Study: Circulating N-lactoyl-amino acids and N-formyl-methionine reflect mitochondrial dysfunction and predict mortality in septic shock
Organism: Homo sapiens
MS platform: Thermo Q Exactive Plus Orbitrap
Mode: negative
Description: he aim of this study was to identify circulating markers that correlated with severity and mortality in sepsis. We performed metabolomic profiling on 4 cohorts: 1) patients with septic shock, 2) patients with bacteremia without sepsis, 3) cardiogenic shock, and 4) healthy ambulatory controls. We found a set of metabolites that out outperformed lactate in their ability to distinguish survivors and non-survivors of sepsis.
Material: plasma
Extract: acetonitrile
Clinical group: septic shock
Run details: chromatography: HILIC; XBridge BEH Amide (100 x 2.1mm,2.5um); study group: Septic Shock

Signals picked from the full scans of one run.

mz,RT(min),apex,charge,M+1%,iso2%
105.019,3.70,3.5e5,-,-,-
302.115,3.70,3.5e5,-,-,-
462.177,3.70,3.5e5,1,28,-
245.093,3.70,2.9e5,-,-,-
198.065,3.70,2.5e5,-,-,-
219.114,3.70,2.4e5,-,-,-
148.041,3.70,2.2e5,-,-,-
195.976,3.70,1.9e5,-,-,-
108.030,3.70,1.7e5,-,-,-
193.979,3.70,1.6e5,-,-,-
364.173,3.70,1.5e5,2,55,-
261.008,3.70,1.5e5,-,-,-
235.042,3.70,1.4e5,-,-,-
74.940,3.70,1.4e5,-,-,-
264.626,3.70,1.4e5,-,-,-
288.779,3.70,1.4e5,-,-,-
125.946,3.70,1.3e5,-,-,-
164.072,3.70,1.2e5,-,-,-
376.095,3.70,1.1e5,-,-,-
429.242,3.70,1.1e5,-,-,-
113.061,3.70,9.6e4,-,-,-
278.938,3.70,7.5e4,-,-,-
837.341,3.70,6.2e4,-,-,-
104.044,3.72,8.7e5,-,-,-
116.035,3.72,7.2e5,1,12,-
196.029,3.72,7.1e5,-,-,-
481.245,3.72,6.6e5,1,29,-
286.115,3.72,5.9e5,2,27,-
112.999,3.72,5.7e5,-,-,-
319.059,3.72,5.2e5,-,-,-
257.176,3.72,3.8e5,-,-,-
337.168,3.72,3.8e5,-,-,-
107.050,3.72,3.5e5,-,-,-
159.066,3.72,3.1e5,-,-,-
119.045,3.72,3.1e5,-,-,-
296.617,3.72,2.8e5,-,-,-
437.955,3.72,2.6e5,-,-,-
201.113,3.72,2.3e5,-,-,-
175.098,3.72,2.3e5,-,-,-
112.015,3.72,1.9e5,-,-,-
336.160,3.72,1.7e5,2,49,-
321.056,3.72,1.5e5,-,-,-
248.096,3.72,1.5e5,-,-,-
123.049,3.72,1.3e5,-,-,-
123.949,3.72,1.3e5,-,-,-
165.023,3.72,1.2e5,-,-,-
447.094,3.72,1.0e5,-,-,-
121.033,3.72,7.7e4,-,-,-
170.046,3.72,6.8e4,-,-,-
157.062,3.72,5.8e4,-,-,-
142.051,3.74,8.1e5,1,14,-
188.093,3.74,7.5e5,-,-,-
129.036,3.74,7.1e5,-,-,-
144.067,3.74,7.0e5,-,-,-
129.056,3.74,6.9e5,-,-,-
158.082,3.74,6.7e5,-,-,-
112.986,3.74,6.4e5,-,-,-
106.981,3.74,6.2e5,-,-,-
99.046,3.74,5.9e5,-,-,-
249.044,3.74,5.8e5,-,-,-
152.002,3.74,5.8e5,-,-,-
125.991,3.74,5.5e5,-,-,-
143.035,3.74,5.4e5,-,-,-
197.808,3.74,5.2e5,-,-,-
222.077,3.74,5.2e5,-,-,-
105.053,3.74,5.0e5,-,-,-
183.139,3.74,4.3e5,-,-,-
273.008,3.74,4.1e5,-,-,-
181.018,3.74,3.9e5,-,-,-
179.021,3.74,3.7e5,-,-,-
252.063,3.74,3.5e5,-,-,-
173.082,3.74,3.4e5,-,-,-
313.093,3.74,3.2e5,-,-,-
263.022,3.74,3.2e5,-,-,-
217.036,3.74,3.1e5,-,-,-
224.057,3.74,2.7e5,-,-,-
374.956,3.74,2.7e5,-,-,-
123.057,3.74,2.7e5,-,-,-
127.015,3.74,2.5e5,-,-,-
189.004,3.74,2.5e5,-,-,-
199.805,3.74,2.4e5,-,-,-
187.098,3.74,2.3e5,-,-,-
185.082,3.74,2.2e5,-,-,-
357.083,3.74,1.9e5,-,-,-
313.067,3.74,1.8e5,-,-,-
208.062,3.74,1.7e5,-,-,-
157.087,3.74,1.7e5,-,-,-
250.025,3.74,1.5e5,-,-,-
389.103,3.74,1.3e5,-,-,-
174.077,3.74,1.1e5,-,-,-
347.048,3.74,1.1e5,-,-,-
157.051,3.74,1.1e5,-,-,-
138.020,3.74,1.1e5,-,-,-
269.212,3.74,1.0e5,-,-,-
171.066,3.74,1.0e5,-,-,-
154.062,3.74,9.4e4,-,-,-
750.918,3.74,9.3e4,-,-,-
88.041,3.74,8.1e4,-,-,-
203.093,3.74,7.5e4,-,-,-
284.268,3.74,6.4e4,-,-,-
255.233,3.76,9.1e5,1,18,-
115.040,3.76,6.1e5,-,-,-
88.004,3.76,5.6e5,-,-,-
253.083,3.76,5.2e5,-,-,-
145.014,3.76,5.0e5,-,-,-
195.811,3.76,3.6e5,-,-,-
93.997,3.76,3.1e5,-,-,-
220.115,3.76,3.1e5,-,-,-
213.058,3.76,3.0e5,-,-,-
231.992,3.76,2.9e5,-,-,-
103.043,3.76,2.9e5,-,-,-
251.129,3.76,2.9e5,-,-,-
187.061,3.76,2.7e5,-,-,-
251.021,3.76,2.7e5,-,-,-
287.124,3.76,2.6e5,-,-,-
186.114,3.76,2.5e5,-,-,-
103.037,3.76,2.5e5,-,-,-
111.009,3.76,2.5e5,-,-,-
105.045,3.76,2.4e5,-,-,-
144.030,3.76,2.4e5,-,-,-
130.051,3.76,2.3e5,-,-,-
260.097,3.76,2.2e5,-,-,-
204.070,3.76,1.9e5,-,-,-
112.041,3.76,1.8e5,-,-,-
168.998,3.76,1.6e5,-,-,-
275.095,3.76,1.6e5,-,-,-
141.056,3.76,1.5e5,-,-,-
275.024,3.76,1.3e5,-,-,-
111.045,3.76,1.2e5,-,-,-
279.233,3.76,1.2e5,-,-,-
284.991,3.76,1.2e5,-,-,-
171.103,3.76,1.1e5,-,-,-
184.947,3.76,1.1e5,-,-,-
386.060,3.76,9.3e4,-,-,-
240.064,3.76,9.3e4,-,-,-
114.056,3.76,8.1e4,-,-,-
92.975,3.76,7.9e4,-,-,-
105.038,3.76,7.4e4,-,-,-
140.035,3.76,7.2e4,-,-,-
131.035,3.78,7.8e5,-,-,-
222.044,3.78,6.5e5,-,-,-
158.046,3.78,4.2e5,-,-,-
182.950,3.78,3.8e5,-,-,-
322.093,3.78,1.5e5,-,-,-
332.916,3.78,1.0e5,-,-,-
509.240,3.78,8.4e4,-,-,-
259.130,3.78,8.0e4,-,-,-
479.229,3.80,7.9e5,1,22,-
262.014,3.80,7.4e5,2,22,-
253.145,3.80,7.2e5,1,17,-
236.103,3.80,6.9e5,-,-,-
305.055,3.80,6.8e5,-,-,-
74.025,3.80,4.7e5,-,-,-
128.047,3.80,4.3e5,-,-,-
232.088,3.80,4.0e5,-,-,-
243.160,3.80,2.5e5,-,-,-
307.052,3.80,2.2e5,-,-,-
235.106,3.80,1.6e5,-,-,-
337.058,3.80,1.4e5,-,-,-
328.999,3.80,1.4e5,-,-,-
164.023,3.80,1.3e5,-,-,-
464.302,3.80,1.3e5,-,-,-
325.166,3.80,1.1e5,-,-,-
195.043,3.80,1.0e5,-,-,-
359.136,3.80,8.0e4,-,-,-
369.083,3.80,7.4e4,-,-,-
207.014,3.82,6.3e5,-,-,-
137.987,3.82,5.5e5,-,-,-
355.068,3.82,4.9e5,-,-,-
157.027,3.82,4.8e5,-,-,-
232.976,3.82,4.1e5,-,-,-
130.087,3.82,3.7e5,-,-,-
557.061,3.82,3.3e5,-,-,-
163.007,3.82,3.3e5,-,-,-
147.047,3.82,2.9e5,-,-,-
136.040,3.82,2.8e5,-,-,-
226.024,3.82,2.5e5,-,-,-
412.040,3.82,2.1e5,-,-,-
305.034,3.82,2.1e5,-,-,-
303.002,3.82,2.1e5,-,-,-
339.072,3.82,2.1e5,-,-,-
179.039,3.82,2.0e5,-,-,-
323.134,3.82,1.8e5,-,-,-
168.041,3.82,1.6e5,-,-,-
206.018,3.82,1.6e5,-,-,-
259.013,3.82,1.5e5,-,-,-
116.973,3.82,1.5e5,-,-,-
208.029,3.82,1.5e5,-,-,-
267.045,3.82,1.4e5,-,-,-
381.098,3.82,1.4e5,-,-,-
173.093,3.82,1.3e5,-,-,-
597.365,3.82,1.2e5,-,-,-
96.960,3.82,1.1e5,-,-,-
248.065,3.82,9.4e4,-,-,-
139.051,3.82,8.2e4,-,-,-
176.962,3.82,7.9e4,-,-,-
138.028,3.82,7.4e4,-,-,-
135.045,3.82,6.0e4,-,-,-
495.224,3.84,8.6e5,1,31,-
181.072,3.84,7.9e5,-,-,-
